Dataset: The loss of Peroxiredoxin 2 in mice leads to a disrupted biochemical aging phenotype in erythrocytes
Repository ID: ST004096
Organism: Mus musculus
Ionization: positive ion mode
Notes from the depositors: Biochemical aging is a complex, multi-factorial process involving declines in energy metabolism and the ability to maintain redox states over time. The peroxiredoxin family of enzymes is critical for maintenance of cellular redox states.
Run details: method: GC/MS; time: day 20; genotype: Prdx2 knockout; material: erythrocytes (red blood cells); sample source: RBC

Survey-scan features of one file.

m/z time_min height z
165.0 3.69 8.8e4 -
96.3 3.69 8.7e4 -
116.8 3.69 8.4e4 -
248.1 3.69 8.2e4 -
179.3 3.69 7.5e4 -
163.2 3.69 7.0e4 -
178.1 3.69 5.8e4 -
89.2 3.69 5.7e4 -
66.0 3.69 7.1e4 -
104.2 3.69 5.9e4 -
187.7 3.70 2.0e5 -
83.6 3.70 6.6e4 -
146.2 3.70 1.5e5 -
170.3 3.70 5.8e4 -
173.7 3.70 5.7e4 -
175.2 3.71 2.0e5 -
189.2 3.71 1.7e5 -
262.1 3.71 1.3e5 -
83.1 3.71 9.5e4 -
69.8 3.71 8.4e4 -
95.1 3.71 7.6e4 -
144.3 3.71 6.6e4 -
176.1 3.71 6.2e4 -
113.0 3.71 6.4e4 -
149.1 3.72 9.9e4 -
209.3 3.72 8.6e4 -
83.8 3.74 5.9e4 -
66.4 3.75 8.2e4 -
205.7 3.76 6.2e4 -
105.2 3.77 9.4e4 -
187.5 3.77 9.0e4 -
143.1 3.77 7.3e4 -
206.5 3.78 1.6e5 -
95.1 3.78 5.9e4 -
170.0 3.78 9.4e4 -
93.1 3.78 6.7e4 -
85.7 3.79 7.8e4 -
280.4 3.79 6.9e4 -
66.3 3.79 5.9e4 -
99.5 3.80 8.8e4 -
